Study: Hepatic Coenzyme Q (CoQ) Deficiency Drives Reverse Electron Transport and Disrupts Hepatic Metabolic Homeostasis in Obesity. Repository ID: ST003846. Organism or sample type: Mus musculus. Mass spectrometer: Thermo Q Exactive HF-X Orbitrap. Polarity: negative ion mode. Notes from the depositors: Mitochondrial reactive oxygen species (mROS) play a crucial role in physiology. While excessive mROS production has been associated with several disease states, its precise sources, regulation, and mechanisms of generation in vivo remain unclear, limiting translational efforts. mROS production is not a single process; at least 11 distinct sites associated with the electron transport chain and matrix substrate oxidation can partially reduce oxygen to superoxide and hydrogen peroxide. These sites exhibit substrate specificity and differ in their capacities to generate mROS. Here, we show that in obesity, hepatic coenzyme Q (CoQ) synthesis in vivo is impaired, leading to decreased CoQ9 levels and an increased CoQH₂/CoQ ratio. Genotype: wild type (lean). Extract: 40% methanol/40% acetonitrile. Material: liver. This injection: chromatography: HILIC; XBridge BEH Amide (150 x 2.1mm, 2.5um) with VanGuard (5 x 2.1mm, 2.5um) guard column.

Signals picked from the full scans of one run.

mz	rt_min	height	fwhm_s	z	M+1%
197.032	2.26	3.0e6	7	1	6
294.930	2.26	4.5e5	5	1	7
75.009	2.26	2.5e5	6	-	-
412.117	2.28	1.0e7	6	1	21
295.031	2.28	5.1e5	6	1	10
99.009	2.28	3.1e5	5	-	-
277.020	2.28	2.5e5	6	1	11
494.120	2.28	2.3e5	6	1	22
117.056	2.30	1.3e6	6	1	5
604.144	2.30	1.1e6	6	1	23
172.098	2.30	6.4e5	5	1	8
586.134	2.30	3.9e5	5	1	22
190.036	2.32	9.3e5	12	1	6
111.009	2.32	4.7e5	27	1	6
233.030	2.32	3.5e5	12	1	8
147.030	2.32	2.3e5	6	1	5
173.009	2.34	1.7e6	29	1	6
129.020	2.34	1.1e6	12	1	6
254.016	2.34	5.5e5	12	1	6
112.988	2.34	4.8e5	13	1	4
347.026	2.34	4.2e5	8	1	13
102.020	2.34	3.8e5	12	1	5
145.014	2.34	2.2e5	13	-	-
290.945	2.37	3.6e5	11	1	5
232.764	2.39	3.5e5	9	-	-
230.766	2.39	2.3e5	8	-	-
155.874	2.48	2.5e5	35	-	-
71.014	2.50	2.4e6	8	1	3
167.837	2.52	9.3e5	6	-	-
398.101	2.57	2.7e5	7	1	16
226.013	2.59	1.8e6	18	-	-
302.066	2.59	7.9e5	7	1	11
228.010	2.59	5.8e5	18	1	6
134.047	2.59	4.1e5	11	1	5
326.111	2.59	4.1e5	7	1	12
132.868	2.61	1.1e7	58	-	-
226.997	2.61	7.9e6	24	1	7
169.834	2.61	3.4e6	10	-	-
167.837	2.61	2.3e6	8	-	-
134.895	2.61	2.0e6	12	-	-
123.902	2.61	1.5e6	33	1	1
171.832	2.61	1.4e6	10	-	-
138.860	2.61	5.3e5	57	-	-
173.829	2.61	3.2e5	10	-	-
96.970	2.61	2.6e5	20	-	-
135.895	2.61	2.2e5	12	1	7
127.897	2.61	2.2e5	28	-	-
142.999	2.64	4.5e6	25	1	6
208.986	2.64	2.6e6	24	1	6
243.062	2.64	7.5e5	7	1	11
136.892	2.64	7.1e5	11	-	-
134.866	2.66	1.2e7	58	-	-
136.863	2.66	4.3e6	58	-	-
279.039	2.66	2.6e6	7	1	9
162.843	2.66	1.2e6	13	-	-
163.841	2.66	1.0e6	14	-	-
165.838	2.66	1.0e6	14	-	-
164.840	2.66	9.2e5	13	-	-
166.835	2.66	3.6e5	13	-	-
268.801	2.66	2.5e5	14	-	-
262.784	2.68	3.8e5	12	-	-
264.781	2.68	2.4e5	12	-	-
260.787	2.68	2.2e5	12	-	-
202.829	2.68	2.2e5	10	-	-
166.837	2.68	2.2e5	12	-	-
204.826	2.71	2.7e5	10	-	-
135.031	2.71	2.5e5	6	-	-
92.928	2.73	4.1e6	10	-	-
94.925	2.73	2.8e6	10	-	-
144.870	2.73	2.4e6	10	-	-
146.867	2.73	2.3e6	10	-	-
148.864	2.73	7.2e5	9	-	-
128.892	2.73	6.2e5	10	1	11
192.959	2.73	5.5e5	20	1	5
96.922	2.73	4.9e5	10	-	-
166.018	2.73	4.1e5	7	-	-
208.935	2.73	2.9e5	9	-	-
168.914	2.73	2.7e5	17	-	-
177.041	2.75	3.0e5	7	1	5
213.017	2.77	2.9e5	7	1	8
171.832	2.81	1.5e6	6	-	-
223.799	2.85	6.0e5	54	1	6
103.040	2.85	5.7e5	8	1	5
221.801	2.85	5.0e5	52	-	-
139.985	2.85	3.4e5	8	-	-
155.874	2.85	2.8e5	33	-	-
398.101	2.91	3.9e6	7	1	19
124.992	2.91	6.3e5	7	-	-
157.037	2.93	3.4e6	7	1	4
114.031	2.93	3.3e5	6	-	-
97.004	2.93	2.6e5	7	-	-
112.923	3.19	2.3e5	33	-	-
156.912	3.21	4.4e5	30	-	-
174.993	3.21	4.1e5	40	-	-
247.843	3.21	4.0e5	27	-	-
245.845	3.21	3.6e5	29	-	-
267.074	3.31	4.0e5	7	1	9
299.006	3.31	3.2e5	40	1	9
254.982	3.35	5.7e5	7	1	6
186.923	3.47	9.9e5	13	1	3
89.025	3.49	3.9e7	9	1	0
201.038	3.49	2.3e6	9	1	6
90.028	3.49	1.4e6	9	1	1
171.028	3.49	1.4e6	13	1	4
247.014	3.49	5.1e5	9	1	8
145.051	3.49	4.0e5	8	1	7
187.042	3.49	3.4e5	7	1	5
275.856	3.49	2.7e5	12	1	5
151.026	3.53	2.1e6	6	1	5
103.040	3.53	6.6e5	9	1	4
189.041	3.64	7.0e5	8	1	7
223.083	3.64	5.3e5	8	1	8
163.061	3.64	4.9e5	8	1	6
103.040	3.76	3.2e5	7	1	4
203.083	3.78	6.7e5	8	1	10
172.958	3.83	7.2e5	49	-	-
230.766	3.83	5.1e5	31	-	-
119.035	3.83	4.1e5	13	-	-
218.104	3.83	3.9e5	7	1	11
223.020	3.83	2.3e5	43	-	-
119.017	3.83	2.2e5	26	-	-
164.072	3.90	1.8e6	10	1	9
232.764	3.90	9.5e5	38	-	-
243.062	3.94	2.8e5	8	1	8
212.091	4.11	4.2e5	11	1	7
130.088	4.14	4.8e6	9	1	6
116.035	4.14	4.2e5	7	1	3
234.762	4.16	5.9e5	38	-	-
230.766	4.16	5.2e5	11	-	-
156.912	4.16	4.5e5	39	-	-
245.845	4.16	4.0e5	74	1	4
75.009	4.16	3.0e5	7	-	-
112.923	4.16	2.4e5	39	-	-
180.957	4.16	2.2e5	45	-	-
119.035	4.18	7.9e5	7	1	4
279.931	4.23	2.2e5	6	-	-
182.032	4.25	2.4e6	7	1	5
139.026	4.25	2.9e5	6	-	-
128.036	4.31	1.9e6	6	1	5
99.007	4.31	3.9e5	17	1	2
181.010	4.31	2.4e5	13	1	3
146.046	4.33	1.6e6	7	1	6
151.061	4.33	5.5e5	10	1	5
194.906	4.33	2.3e5	86	-	-
94.981	4.38	1.2e6	77	-	-
105.019	4.38	2.9e5	5	-	-
98.972	4.40	3.3e5	33	-	-
232.764	4.44	2.3e5	27	-	-
249.022	4.46	1.1e6	9	1	4
147.947	4.50	3.1e5	83	-	-
187.073	4.52	2.4e6	13	1	7
176.093	4.52	7.2e5	9	1	7
196.073	4.55	2.9e5	10	1	10
101.061	4.59	2.2e5	243	-	-
130.087	4.61	3.3e6	12	1	6
136.863	4.67	1.2e6	36	-	-
155.002	4.67	4.8e5	142	1	2
194.906	4.74	2.3e5	17	-	-
174.954	4.85	2.2e5	19	-	-
375.950	4.85	2.2e5	19	1	18
126.012	4.92	2.7e5	11	1	3
148.044	4.96	3.5e5	12	1	8
182.032	4.96	2.2e5	11	1	6
297.973	4.98	5.5e5	26	-	-
124.033	5.00	2.3e5	11	-	-
123.982	5.05	2.3e5	14	-	-
271.004	5.09	2.1e6	49	-	-
249.022	5.11	1.2e6	17	1	5
206.011	5.11	7.7e5	51	1	4
125.007	5.11	3.9e5	25	-	-
124.008	5.14	4.8e7	25	1	2
79.957	5.14	9.3e5	24	-	-
281.997	5.16	4.8e5	22	-	-
222.135	5.18	1.1e6	7	1	7
135.030	5.18	8.2e5	12	1	4
352.122	5.18	7.8e5	5	1	7
304.071	5.18	2.9e5	10	1	9
128.035	5.18	2.6e5	5	-	-
96.976	5.20	5.7e5	77	-	-
172.958	5.24	8.6e5	13	-	-
146.046	5.24	4.1e5	7	1	4
134.866	5.27	5.9e6	67	-	-
132.868	5.27	5.4e6	75	-	-
136.863	5.27	2.1e6	25	-	-
180.067	5.27	7.2e5	6	1	9
174.993	5.27	4.6e5	43	-	-
138.860	5.27	2.3e5	75	-	-
194.906	5.33	3.0e5	9	-	-
98.972	5.35	5.9e5	18	-	-
299.006	5.40	5.7e5	42	-	-
242.052	5.40	3.8e5	14	1	7
116.072	5.44	3.1e6	6	1	5
296.135	5.44	7.4e5	6	1	11
181.072	5.44	3.0e5	6	1	6
198.075	5.44	2.6e5	6	-	-
187.073	5.47	2.7e6	6	1	7
196.073	5.47	4.7e5	8	1	7
156.912	5.51	7.4e5	17	-	-
155.046	5.51	5.2e5	11	1	6
123.902	5.51	3.8e5	6	-	-
